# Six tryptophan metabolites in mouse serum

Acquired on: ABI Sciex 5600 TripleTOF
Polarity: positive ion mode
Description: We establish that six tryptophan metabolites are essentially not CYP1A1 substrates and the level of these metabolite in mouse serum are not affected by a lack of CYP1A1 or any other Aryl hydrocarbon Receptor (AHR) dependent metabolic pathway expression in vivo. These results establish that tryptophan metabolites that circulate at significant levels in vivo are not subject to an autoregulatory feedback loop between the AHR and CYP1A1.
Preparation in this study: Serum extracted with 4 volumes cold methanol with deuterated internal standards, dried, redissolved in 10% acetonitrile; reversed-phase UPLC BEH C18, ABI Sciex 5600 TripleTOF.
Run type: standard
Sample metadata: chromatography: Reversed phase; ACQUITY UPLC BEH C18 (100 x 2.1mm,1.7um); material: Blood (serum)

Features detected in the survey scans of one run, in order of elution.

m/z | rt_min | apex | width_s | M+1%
770.5611 | 18.69 | 3.3e3 | 28 | -
789.5378 | 18.69 | 2.9e3 | 26 | -
829.6149 | 18.69 | 2.4e3 | 10 | -
338.1703 | 18.69 | 1.7e3 | 34 | -
771.6160 | 18.69 | 1.7e3 | 16 | -
397.3811 | 18.69 | 1.7e3 | 21 | -
860.4977 | 18.69 | 1.5e3 | 23 | -
784.1053 | 18.74 | 6.7e3 | 16 | -
408.7460 | 18.74 | 4.0e3 | 34 | -
740.5201 | 18.74 | 3.5e3 | 145 | -
813.0436 | 18.74 | 2.3e3 | 26 | -
756.1558 | 18.78 | 7.6e3 | 36 | -
792.5910 | 18.78 | 6.5e3 | 13 | -
758.6398 | 18.78 | 4.8e3 | 21 | -
793.5611 | 18.78 | 4.5e3 | 16 | -
339.1607 | 18.78 | 3.4e3 | 31 | -
771.6027 | 18.78 | 3.1e3 | 13 | -
769.5530 | 18.78 | 2.5e3 | 65 | -
808.0113 | 18.78 | 2.5e3 | 23 | -
421.7673 | 18.78 | 2.2e3 | 21 | -
786.5977 | 18.82 | 5.2e5 | 140 | 54
840.2801 | 18.82 | 7.9e3 | 75 | -
869.7650 | 18.82 | 5.1e3 | 67 | -
787.5260 | 18.82 | 5.0e3 | 23 | 113
799.6013 | 18.82 | 4.1e3 | 16 | -
821.6228 | 18.82 | 3.5e3 | 16 | -
819.6013 | 18.82 | 3.3e3 | 36 | -
720.5780 | 18.82 | 3.0e3 | 21 | -
408.2483 | 18.82 | 2.9e3 | 75 | -
421.7588 | 18.82 | 2.7e3 | 18 | -
399.7652 | 18.82 | 2.0e3 | 36 | -
800.5435 | 18.86 | 5.1e3 | 60 | 71
786.5394 | 18.86 | 4.3e3 | 41 | -
868.7044 | 18.86 | 2.3e3 | 36 | -
391.2781 | 18.86 | 1.9e3 | 10 | -
819.5851 | 18.91 | 3.0e3 | 39 | -
791.5614 | 18.91 | 2.9e3 | 21 | 61
855.5706 | 18.91 | 2.8e3 | 21 | -
842.9744 | 18.91 | 2.8e3 | 18 | 54
757.5511 | 18.91 | 2.4e3 | 13 | -
826.5494 | 18.91 | 2.3e3 | 18 | -
788.6039 | 18.95 | 5.9e4 | 132 | 25
767.5585 | 18.95 | 7.6e3 | 39 | -
756.1727 | 18.95 | 4.3e3 | 28 | -
818.8515 | 18.95 | 4.2e3 | 31 | 45
757.1569 | 18.95 | 2.9e3 | 28 | -
812.5436 | 18.95 | 2.4e3 | 39 | -
407.2475 | 18.95 | 2.2e3 | 13 | -
796.5290 | 18.95 | 1.9e3 | 18 | -
814.6176 | 18.95 | 1.8e3 | 18 | -
758.5670 | 18.99 | 1.3e6 | 73 | -
780.5484 | 18.99 | 6.3e4 | 67 | 56
785.6505 | 18.99 | 8.3e3 | 8 | -
785.0937 | 18.99 | 5.5e3 | 8 | -
770.5959 | 18.99 | 4.7e3 | 16 | -
777.5363 | 18.99 | 4.6e3 | 16 | -
842.3968 | 18.99 | 4.1e3 | 23 | -
399.2665 | 18.99 | 3.8e3 | 28 | -
867.6411 | 18.99 | 3.1e3 | 26 | -
805.5602 | 18.99 | 2.8e3 | 26 | -
802.0483 | 18.99 | 2.4e3 | 31 | 122
759.5709 | 19.04 | 1.7e6 | 13 | -
837.6140 | 19.04 | 8.9e3 | 70 | 50
796.0734 | 19.04 | 4.5e3 | 36 | -
787.5443 | 19.04 | 4.4e3 | 16 | -
792.5543 | 19.04 | 4.0e3 | 34 | -
782.0568 | 19.04 | 3.0e3 | 23 | -
406.2490 | 19.04 | 2.2e3 | 16 | -
808.0309 | 19.04 | 2.1e3 | 18 | -
865.5330 | 19.04 | 1.5e3 | 18 | -
766.5493 | 19.08 | 1.0e4 | 98 | -
841.3371 | 19.08 | 8.0e3 | 23 | -
760.6506 | 19.08 | 4.1e3 | 18 | -
732.5477 | 19.08 | 3.8e3 | 16 | -
784.0748 | 19.08 | 3.7e3 | 18 | -
830.5631 | 19.08 | 3.7e3 | 39 | -
828.5968 | 19.08 | 3.2e3 | 16 | -
820.6093 | 19.08 | 3.1e3 | 21 | -
398.7620 | 19.12 | 7.4e3 | 34 | 58
770.0598 | 19.12 | 4.6e3 | 34 | 96
787.6687 | 19.12 | 3.9e3 | 21 | -
778.0530 | 19.12 | 2.0e3 | 28 | -
795.0621 | 19.17 | 3.0e3 | 16 | -
408.2521 | 19.17 | 2.9e3 | 44 | -
781.0532 | 19.17 | 2.8e3 | 23 | -
412.7769 | 19.17 | 2.6e3 | 23 | -
778.5390 | 19.17 | 2.5e3 | 10 | -
804.5457 | 19.17 | 2.3e3 | 21 | -
779.0561 | 19.17 | 1.7e3 | 18 | -
880.4735 | 19.21 | 3.4e3 | 10 | -
799.5968 | 19.21 | 3.2e3 | 8 | -
771.5693 | 19.21 | 2.8e3 | 10 | -
406.7497 | 19.21 | 2.4e3 | 26 | -
769.5927 | 19.21 | 1.6e3 | 13 | -
339.1671 | 19.21 | 1.4e3 | 18 | -
808.0431 | 19.25 | 3.4e3 | 13 | -
397.3827 | 19.25 | 1.4e3 | 18 | -
241.8838 | 19.56 | 1.9e3 | 26 | -
